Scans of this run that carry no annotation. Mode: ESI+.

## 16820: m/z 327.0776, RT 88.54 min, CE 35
mz,I(rel)
153.0551,12
171.0389,6
214.9538,48
228.0809,12
229.0973,19
233.0206,47
249.2145,6
250.9628,13
291.2172,9
309.2341,100

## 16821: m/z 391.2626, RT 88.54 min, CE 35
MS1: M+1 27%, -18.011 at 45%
mz,I(rel)
149.0378,15
235.1514,11
251.0842,13
265.1443,11
279.1356,11
281.2574,12
295.2921,15
335.3178,12
363.3388,16
373.3344,100

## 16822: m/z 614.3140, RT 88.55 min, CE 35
mz,I(rel)
282.8857,10
307.2508,14
389.2572,14
552.9398,10
553.6822,13
555.6269,12
577.4352,13
595.4273,100
596.4530,59
597.5272,15

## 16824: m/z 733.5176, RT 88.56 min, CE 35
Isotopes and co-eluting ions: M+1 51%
mz,I(rel)
221.1210,20
325.1790,37
353.3525,26
433.3023,23
513.3978,23
525.4614,53
599.5922,69
641.5991,37
714.9694,31
715.5827,100

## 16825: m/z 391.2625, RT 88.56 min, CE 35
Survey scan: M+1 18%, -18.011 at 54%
mz,I(rel)
148.9486,14
233.1741,10
282.2132,14
295.2760,17
299.2437,10
335.1721,12
345.3437,10
355.2720,14
363.4370,13
373.3566,100

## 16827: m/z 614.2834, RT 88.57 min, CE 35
mz,I(rel)
369.3052,16
568.3551,18
569.9997,12
571.5013,13
577.5240,18
584.4659,15
595.4036,100
596.4412,85
597.4825,20
605.0331,17

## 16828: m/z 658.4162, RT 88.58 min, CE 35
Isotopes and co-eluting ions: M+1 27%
mz,I(rel)
410.9157,34
461.3278,80
577.8973,37
598.5330,32
599.5972,63
605.5099,73
639.6371,60
640.4777,100
641.2879,36
649.5749,48

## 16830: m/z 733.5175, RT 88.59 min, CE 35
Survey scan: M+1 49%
mz,I(rel)
221.0986,46
291.3534,29
325.2986,34
381.3741,24
525.4460,88
599.4970,50
641.3073,24
697.5085,50
714.8666,29
715.5532,100

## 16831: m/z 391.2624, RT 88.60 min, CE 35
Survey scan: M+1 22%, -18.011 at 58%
mz,I(rel)
148.9812,19
197.0451,12
209.2029,12
251.1163,12
275.2413,11
295.2119,11
335.2375,16
355.3035,14
363.3841,12
373.3204,100

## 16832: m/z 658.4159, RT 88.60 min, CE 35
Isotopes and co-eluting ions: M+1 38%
mz,I(rel)
461.1500,72
554.2113,19
600.5851,24
603.4275,20
605.3768,64
614.5386,28
625.4860,20
639.4935,48
640.3320,100
641.5004,46

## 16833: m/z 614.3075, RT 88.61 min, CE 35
mz,I(rel)
424.4377,16
425.3465,23
461.3301,12
499.5999,11
539.4728,16
567.5042,14
577.4777,27
595.4564,100
596.4588,69
597.2650,34

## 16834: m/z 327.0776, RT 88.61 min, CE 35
mz,I(rel)
153.0024,9
213.0909,7
215.0772,27
228.1234,11
229.0984,10
233.0596,28
249.3026,7
251.0823,12
291.2860,11
309.2075,100

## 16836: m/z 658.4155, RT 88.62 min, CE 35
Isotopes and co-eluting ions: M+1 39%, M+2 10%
mz,I(rel)
443.3370,15
461.3757,100
479.5410,14
511.4642,15
540.3867,13
600.4183,16
605.6074,36
630.4715,13
639.7277,50
640.5038,49

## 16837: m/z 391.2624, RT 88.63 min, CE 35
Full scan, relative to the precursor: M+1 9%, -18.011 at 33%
mz,I(rel)
149.0207,21
209.0139,12
263.2332,12
269.1609,12
282.2830,12
335.3026,16
347.2857,12
355.3742,18
363.3268,17
373.2881,100

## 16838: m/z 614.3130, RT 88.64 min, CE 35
mz,I(rel)
331.2142,12
403.2131,12
443.8885,13
479.1602,13
553.4037,15
568.3163,18
577.6368,14
578.4832,31
595.4401,100
596.4261,62

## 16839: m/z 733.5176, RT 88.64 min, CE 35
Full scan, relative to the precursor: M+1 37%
mz,I(rel)
291.1761,19
325.2255,19
353.2947,20
381.3143,20
513.4269,33
525.5811,37
599.4562,73
641.4590,21
697.3535,26
715.5396,100

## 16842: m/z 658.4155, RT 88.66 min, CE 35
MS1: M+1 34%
mz,I(rel)
461.5617,100
517.4151,39
598.7956,30
599.6263,64
605.3757,82
616.6800,31
626.4417,27
639.6072,57
640.4343,93
641.3679,49

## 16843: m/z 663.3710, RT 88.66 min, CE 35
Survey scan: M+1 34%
mz,I(rel)
413.2908,22
491.3653,100

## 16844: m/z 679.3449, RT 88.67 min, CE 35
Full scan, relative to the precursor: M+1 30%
mz,I(rel)
405.0782,14
421.7145,21
447.3657,15
461.3475,14
507.1568,44
514.4243,11
642.4188,14
660.7668,100
661.5672,50
668.8752,15

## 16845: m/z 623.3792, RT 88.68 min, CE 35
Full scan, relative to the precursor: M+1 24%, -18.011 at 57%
mz,I(rel)
309.2834,15
431.3863,19
493.0995,15
537.3120,21
549.3925,17
563.4761,20
587.3054,26
591.1756,19
604.6490,43
605.4013,100

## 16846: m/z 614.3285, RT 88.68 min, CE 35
mz,I(rel)
289.3338,16
331.2671,31
351.1703,22
539.4249,21
553.2779,31
567.3498,27
568.4592,47
595.4756,97
596.4694,100
597.2872,18

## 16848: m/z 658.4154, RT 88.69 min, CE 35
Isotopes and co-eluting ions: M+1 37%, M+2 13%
mz,I(rel)
307.1990,15
461.3174,100
485.5042,14
586.7381,12
599.6458,15
605.5555,31
623.3234,17
639.5718,72
640.4455,62
641.3375,16

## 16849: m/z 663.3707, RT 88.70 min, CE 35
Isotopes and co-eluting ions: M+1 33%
mz,I(rel)
413.2324,20
491.4130,100

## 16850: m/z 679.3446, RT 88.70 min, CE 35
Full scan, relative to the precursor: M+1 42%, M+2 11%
mz,I(rel)
429.3350,32
447.3386,19
456.4337,17
507.3569,100
516.2702,15
604.3479,16
619.5394,29
642.4859,23
660.5862,71
661.5117,75

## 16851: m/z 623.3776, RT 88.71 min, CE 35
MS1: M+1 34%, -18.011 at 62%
mz,I(rel)
309.3616,10
371.3651,12
431.4062,14
433.2915,9
451.6528,9
493.4326,9
563.4898,11
587.4647,24
604.6515,41
605.5028,100

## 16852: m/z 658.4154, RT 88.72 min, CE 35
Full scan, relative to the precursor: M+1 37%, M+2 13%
mz,I(rel)
226.9904,23
347.1785,24
375.1861,25
461.6564,59
462.4863,36
527.5265,25
599.5759,28
623.4561,40
640.7309,49
641.6230,100

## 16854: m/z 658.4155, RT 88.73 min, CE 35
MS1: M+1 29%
mz,I(rel)
307.1456,12
351.3167,11
461.4103,100
479.5623,23
605.3399,49
623.2540,24
626.5048,12
639.7311,22
640.5550,58
641.4506,15

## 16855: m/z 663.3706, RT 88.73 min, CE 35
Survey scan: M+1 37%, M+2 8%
mz,I(rel)
413.3090,19
491.3836,100

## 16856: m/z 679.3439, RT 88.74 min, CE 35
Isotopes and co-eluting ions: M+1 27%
mz,I(rel)
279.1567,15
312.1722,17
429.2116,35
477.6839,16
503.3465,18
506.7255,24
507.4178,100
642.6037,15
660.5098,66
661.5205,85

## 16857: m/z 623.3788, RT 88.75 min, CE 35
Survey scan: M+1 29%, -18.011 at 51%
mz,I(rel)
227.1606,19
371.3190,16
461.4065,11
479.5093,17
563.4286,10
569.4209,19
587.4826,36
591.4673,12
604.7825,35
605.4941,100

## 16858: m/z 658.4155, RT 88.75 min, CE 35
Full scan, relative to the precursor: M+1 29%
mz,I(rel)
461.4808,58
462.4708,18
511.2068,16
571.7188,14
601.4952,14
606.3262,25
623.3173,20
624.0624,15
641.2591,100
642.4374,12

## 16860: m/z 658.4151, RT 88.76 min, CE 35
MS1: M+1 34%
mz,I(rel)
343.9722,18
443.4899,26
461.4901,100
479.3311,22
571.4224,16
605.4059,62
612.5613,18
623.3536,19
639.8450,69
640.6387,54

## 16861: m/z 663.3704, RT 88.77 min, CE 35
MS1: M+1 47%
mz,I(rel)
413.3118,20
491.3479,100

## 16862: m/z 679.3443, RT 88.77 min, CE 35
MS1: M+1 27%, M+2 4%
mz,I(rel)
288.3502,15
429.3952,34
503.5311,17
507.2654,100
549.4979,15
619.4428,18
652.6757,15
660.3683,35
661.1155,41
666.6855,17

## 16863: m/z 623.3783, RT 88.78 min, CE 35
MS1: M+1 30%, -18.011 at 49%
mz,I(rel)
227.1848,15
307.2136,7
371.2565,15
373.2524,13
461.3951,7
479.5464,13
565.0226,7
569.4303,10
587.4125,24
605.3253,100

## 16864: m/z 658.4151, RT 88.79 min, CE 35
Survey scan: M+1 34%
mz,I(rel)
461.2874,49
462.6931,52
547.4849,22
588.4331,21
605.2469,31
606.5667,22
613.2303,35
640.6786,60
641.5130,100
650.8337,19

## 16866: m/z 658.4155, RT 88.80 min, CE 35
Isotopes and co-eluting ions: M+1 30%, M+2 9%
mz,I(rel)
307.1970,12
383.4327,16
461.4102,100
479.4167,13
570.4334,13
599.5400,13
605.5624,40
639.6796,31
640.5264,47
641.4565,12

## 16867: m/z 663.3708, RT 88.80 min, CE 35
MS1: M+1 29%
mz,I(rel)
413.2911,19
491.3747,100

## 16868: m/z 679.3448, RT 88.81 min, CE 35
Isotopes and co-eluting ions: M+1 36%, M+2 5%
mz,I(rel)
429.1987,30
507.2503,100
606.9568,17
618.6807,19
619.5807,18
634.3354,15
642.8630,23
660.3078,77
661.2368,92
661.8774,19

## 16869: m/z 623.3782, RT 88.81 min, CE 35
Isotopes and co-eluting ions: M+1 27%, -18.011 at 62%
mz,I(rel)
227.2098,11
307.2780,13
309.3163,15
371.3083,20
461.3101,11
563.5312,12
569.5133,20
587.2545,20
604.7978,36
605.4539,100

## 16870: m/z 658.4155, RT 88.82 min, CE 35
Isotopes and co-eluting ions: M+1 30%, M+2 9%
mz,I(rel)
347.3050,18
444.4790,24
461.4465,51
462.4862,47
479.4091,18
597.6163,19
605.0543,14
613.3074,14
615.5908,23
641.3120,100

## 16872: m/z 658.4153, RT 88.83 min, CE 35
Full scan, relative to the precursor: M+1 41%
mz,I(rel)
443.4114,20
461.4907,100
479.2302,27
562.6480,22
605.4741,45
612.0239,24
615.2415,19
639.8291,53
640.6836,61
641.6343,18

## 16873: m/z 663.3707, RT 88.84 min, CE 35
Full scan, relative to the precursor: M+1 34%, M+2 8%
mz,I(rel)
413.2878,24
491.3873,100

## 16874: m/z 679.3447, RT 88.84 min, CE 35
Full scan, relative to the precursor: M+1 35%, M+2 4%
mz,I(rel)
446.9664,15
507.2516,100
605.5760,11
619.4993,19
634.2760,19
642.4676,14
643.5253,13
647.4821,27
660.4601,33
661.5976,56

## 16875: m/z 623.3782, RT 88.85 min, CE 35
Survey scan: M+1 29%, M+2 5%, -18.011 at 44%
mz,I(rel)
309.2565,16
371.2825,15
461.5209,9
479.4741,16
483.7036,8
531.2455,8
569.5205,11
587.4958,27
604.6743,17
605.4690,100

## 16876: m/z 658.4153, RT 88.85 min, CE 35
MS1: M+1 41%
mz,I(rel)
461.3701,49
462.3068,35
601.5251,32
605.5200,42
613.3492,18
615.5406,34
623.3631,27
631.6221,21
640.6160,37
641.5806,100

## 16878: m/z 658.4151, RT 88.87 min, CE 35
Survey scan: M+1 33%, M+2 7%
mz,I(rel)
229.1757,17
461.4794,100
479.4637,15
599.5417,31
605.3148,47
614.4606,15
623.4650,19
639.4544,23
640.5130,60
641.3623,20

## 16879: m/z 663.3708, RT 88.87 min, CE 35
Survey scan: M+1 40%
mz,I(rel)
413.2399,21
491.3945,100

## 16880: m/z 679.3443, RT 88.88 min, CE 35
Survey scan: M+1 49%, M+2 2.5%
mz,I(rel)
332.7375,17
429.2393,31
447.3771,17
507.4265,100
591.4240,15
619.6661,16
643.2793,21
656.9485,20
660.6383,58
661.4120,21

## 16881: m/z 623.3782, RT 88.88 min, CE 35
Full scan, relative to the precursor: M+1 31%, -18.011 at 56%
mz,I(rel)
227.1530,15
371.1465,16
373.2412,9
433.1070,8
479.2939,13
536.8931,12
569.3511,17
587.4309,26
604.6778,17
605.5214,100

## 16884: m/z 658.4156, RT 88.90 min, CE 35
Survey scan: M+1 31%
mz,I(rel)
307.2519,11
443.2585,22
461.3693,100
479.3195,14
599.4627,11
605.3613,41
622.4969,16
639.5610,22
640.5081,34
641.3654,10

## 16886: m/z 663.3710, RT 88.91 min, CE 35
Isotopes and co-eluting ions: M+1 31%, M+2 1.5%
mz,I(rel)
413.3073,19
491.3554,100

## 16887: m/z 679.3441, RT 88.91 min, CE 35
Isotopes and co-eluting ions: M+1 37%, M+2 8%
mz,I(rel)
429.0682,33
463.2358,14
507.3908,100
569.2163,13
605.4205,15
615.3188,14
635.2305,18
660.1869,17
661.2164,73
662.4838,15

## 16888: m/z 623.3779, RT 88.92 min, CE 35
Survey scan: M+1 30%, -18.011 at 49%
mz,I(rel)
227.1620,10
359.1826,9
371.2571,25
479.4359,11
563.3361,11
577.3292,8
587.3851,36
591.2716,10
604.8033,34
605.6087,100

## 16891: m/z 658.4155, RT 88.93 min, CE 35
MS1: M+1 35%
mz,I(rel)
443.2682,19
461.3696,100
479.2269,19
605.1833,68
611.8265,25
623.1559,16
639.3045,24
640.1309,96
640.8214,15
641.8667,15

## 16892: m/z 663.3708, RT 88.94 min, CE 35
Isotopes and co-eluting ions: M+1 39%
mz,I(rel)
413.2913,21
491.3580,100

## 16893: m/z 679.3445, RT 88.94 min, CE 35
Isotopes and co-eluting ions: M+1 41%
mz,I(rel)
429.2535,39
449.9764,14
475.4136,15
507.3823,100
524.5529,15
545.1187,15
635.1696,14
643.5794,25
660.6561,75
661.5198,75

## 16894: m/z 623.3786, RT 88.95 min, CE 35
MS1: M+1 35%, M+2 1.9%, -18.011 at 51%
mz,I(rel)
227.0975,15
309.2636,15
371.2470,18
461.4885,8
479.5140,16
563.2718,18
569.5851,13
587.2983,26
604.7599,33
605.4429,100

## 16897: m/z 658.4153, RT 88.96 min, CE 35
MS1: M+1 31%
mz,I(rel)
323.3939,10
351.4017,10
443.4133,21
461.4608,100
517.4406,15
571.2142,10
605.5227,25
623.4436,21
639.8172,28
640.5648,68

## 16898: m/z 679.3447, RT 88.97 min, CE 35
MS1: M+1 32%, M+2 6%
mz,I(rel)
429.2742,34
447.2038,9
464.4398,10
507.2439,100
515.3268,9
525.4385,10
544.3840,10
643.3057,10
660.6639,46
661.4960,38

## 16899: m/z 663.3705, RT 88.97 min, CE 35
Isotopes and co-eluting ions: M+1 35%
mz,I(rel)
413.2888,20
491.4005,100

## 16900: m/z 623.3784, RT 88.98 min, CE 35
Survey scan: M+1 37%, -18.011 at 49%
mz,I(rel)
343.2811,8
371.3115,11
479.2361,10
531.4617,9
563.5151,13
569.6022,8
577.3635,9
587.5299,18
604.6893,25
605.4532,100

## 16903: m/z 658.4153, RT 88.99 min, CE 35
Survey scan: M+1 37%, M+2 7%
mz,I(rel)
307.2294,17
443.1810,19
461.3572,67
598.6229,13
599.6650,11
605.4119,22
613.8017,14
621.6161,11
640.1864,100
641.4818,18

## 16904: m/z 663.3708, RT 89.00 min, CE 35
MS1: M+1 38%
mz,I(rel)
413.2602,21
491.3658,100

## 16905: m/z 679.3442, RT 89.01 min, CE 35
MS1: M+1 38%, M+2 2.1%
mz,I(rel)
225.1276,13
411.3967,12
426.9120,14
507.3259,100
517.5672,18
588.7886,15
633.3620,20
643.6678,25
660.4337,44
661.4763,97

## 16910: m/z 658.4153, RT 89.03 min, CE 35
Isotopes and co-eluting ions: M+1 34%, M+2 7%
mz,I(rel)
261.0109,10
443.3328,14
449.5051,11
461.4872,100
517.5471,28
600.3740,22
605.5242,38
639.7493,73
640.5605,53
641.2287,13

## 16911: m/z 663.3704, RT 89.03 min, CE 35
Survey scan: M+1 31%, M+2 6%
mz,I(rel)
413.2499,19
491.3637,100

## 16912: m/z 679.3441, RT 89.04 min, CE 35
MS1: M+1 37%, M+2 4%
mz,I(rel)
292.0374,9
429.3132,26
498.6549,11
507.3151,100
619.6934,10
633.4022,14
635.2094,22
655.9954,10
660.4825,31
661.4587,42

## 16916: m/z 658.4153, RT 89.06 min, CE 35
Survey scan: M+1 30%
mz,I(rel)
461.4677,100
501.4907,23
517.5663,64
571.4446,21
583.0231,17
599.4430,22
605.4361,51
612.3493,21
639.5867,86
640.6253,98

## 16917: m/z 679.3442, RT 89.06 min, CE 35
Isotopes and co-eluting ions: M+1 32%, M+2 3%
mz,I(rel)
429.3204,33
507.2968,100
519.6664,14
544.1411,11
589.3593,12
647.2972,16
651.5347,12
660.6141,51
661.4890,41
665.0505,13

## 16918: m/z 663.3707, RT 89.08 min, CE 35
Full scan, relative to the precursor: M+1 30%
mz,I(rel)
413.2188,22
491.3466,100

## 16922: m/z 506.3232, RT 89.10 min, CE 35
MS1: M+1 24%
mz,I(rel)
291.3294,4
365.4287,79
488.3413,100

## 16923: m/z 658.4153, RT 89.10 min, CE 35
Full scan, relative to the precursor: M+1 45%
mz,I(rel)
460.8042,17
461.4968,36
479.2461,22
517.4413,97
523.2782,14
560.5359,22
598.4732,36
600.6068,24
639.4986,37
640.4098,100

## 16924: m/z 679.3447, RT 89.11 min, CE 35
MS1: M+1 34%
mz,I(rel)
351.2056,19
429.3276,22
507.3879,100
589.1467,10
604.6595,10
605.6964,10
619.3010,35
643.2375,15
660.5103,44
661.4266,69

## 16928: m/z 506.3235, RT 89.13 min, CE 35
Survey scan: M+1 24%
mz,I(rel)
291.3072,7
365.3752,78
445.1185,7
488.2150,100

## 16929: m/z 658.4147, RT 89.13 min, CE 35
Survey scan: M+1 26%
mz,I(rel)
396.0385,10
461.3651,20
479.4186,12
517.4738,66
565.5528,10
600.6846,9
605.3576,11
612.5214,9
639.8060,21
640.5385,100

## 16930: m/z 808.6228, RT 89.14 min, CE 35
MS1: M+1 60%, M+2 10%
mz,I(rel)
419.3016,16
496.4481,100

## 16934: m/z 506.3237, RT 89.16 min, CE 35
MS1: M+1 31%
mz,I(rel)
291.3106,5
365.3365,98
488.1927,100

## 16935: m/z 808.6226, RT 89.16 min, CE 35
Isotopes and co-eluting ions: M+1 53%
mz,I(rel)
313.3728,7
419.3048,14
496.5300,100

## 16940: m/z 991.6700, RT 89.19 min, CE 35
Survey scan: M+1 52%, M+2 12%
mz,I(rel)
478.4547,36
496.4647,100
510.3948,8
599.3143,8

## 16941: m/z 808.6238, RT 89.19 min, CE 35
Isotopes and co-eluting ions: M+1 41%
mz,I(rel)
313.3611,8
419.3567,16
496.4372,100

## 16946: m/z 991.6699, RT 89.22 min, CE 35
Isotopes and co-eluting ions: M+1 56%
mz,I(rel)
478.4893,40
496.4030,100
510.4977,8
599.3708,6

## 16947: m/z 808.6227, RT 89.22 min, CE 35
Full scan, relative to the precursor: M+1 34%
mz,I(rel)
313.2936,10
419.4406,17
496.4146,100

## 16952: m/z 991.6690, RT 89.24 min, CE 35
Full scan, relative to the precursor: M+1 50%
mz,I(rel)
478.4937,43
496.3695,100
510.4287,8
599.4932,9

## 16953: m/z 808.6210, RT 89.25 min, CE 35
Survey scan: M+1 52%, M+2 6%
mz,I(rel)
313.3777,7
419.4373,15
496.5139,100

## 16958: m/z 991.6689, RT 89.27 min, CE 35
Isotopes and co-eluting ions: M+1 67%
mz,I(rel)
478.4886,34
496.3676,100
510.5004,6
599.2606,6

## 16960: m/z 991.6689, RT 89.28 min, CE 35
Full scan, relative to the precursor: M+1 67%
mz,I(rel)
478.4026,37
479.5258,5
496.4245,100
497.4222,15
510.4179,6
599.3057,10

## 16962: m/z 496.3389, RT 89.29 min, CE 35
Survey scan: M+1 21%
mz,I(rel)
184.0195,33
478.4167,100

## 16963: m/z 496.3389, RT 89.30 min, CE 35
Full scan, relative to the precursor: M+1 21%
mz,I(rel)
184.0190,51
185.1384,5
478.4206,100
479.5010,73

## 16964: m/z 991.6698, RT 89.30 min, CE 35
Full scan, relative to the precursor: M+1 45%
mz,I(rel)
478.4261,40
496.3667,100
510.4461,7
599.3911,9

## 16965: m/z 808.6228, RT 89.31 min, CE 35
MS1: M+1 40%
mz,I(rel)
313.3563,10
419.4506,15
496.4409,100

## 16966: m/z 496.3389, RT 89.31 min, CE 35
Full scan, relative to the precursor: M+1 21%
mz,I(rel)
184.0435,37
185.0456,13
186.0869,4
479.4193,100
480.5348,57

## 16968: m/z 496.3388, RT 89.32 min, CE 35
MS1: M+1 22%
mz,I(rel)
184.0679,38
478.4303,100

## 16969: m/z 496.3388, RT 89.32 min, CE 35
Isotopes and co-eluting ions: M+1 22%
mz,I(rel)
184.0514,45
478.4702,100
479.4428,53

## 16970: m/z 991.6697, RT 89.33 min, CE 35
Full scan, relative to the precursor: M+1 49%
mz,I(rel)
478.4771,39
496.4111,100
510.5574,7
599.3289,10

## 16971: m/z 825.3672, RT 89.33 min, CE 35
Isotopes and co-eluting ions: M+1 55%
mz,I(rel)
271.1399,100
512.4207,4
675.3969,5
693.3375,67

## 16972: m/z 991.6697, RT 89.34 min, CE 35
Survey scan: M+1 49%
mz,I(rel)
478.4571,38
479.4783,8
496.3978,100
497.4155,17
510.3301,7
599.3263,8

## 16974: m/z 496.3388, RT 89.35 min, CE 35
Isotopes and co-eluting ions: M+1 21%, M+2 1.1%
mz,I(rel)
184.1114,32
478.3764,100

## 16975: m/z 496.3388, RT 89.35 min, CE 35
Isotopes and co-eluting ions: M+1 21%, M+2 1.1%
mz,I(rel)
184.0601,45
185.0275,4
478.4086,100
479.4780,56

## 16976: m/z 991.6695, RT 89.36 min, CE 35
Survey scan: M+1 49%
mz,I(rel)
478.3986,44
496.3950,100
510.5050,9
599.3490,8

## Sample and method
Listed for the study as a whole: Petroselinum crispum, blank sample
Instrument: LTQ-FT (Thermo Fisher Scientific)
This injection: treatment: cultivation shelf grown; cultivar: Paramount; organism: Petroselinum crispum; tissue: shoot
Study: LC-MS analysis of parsley
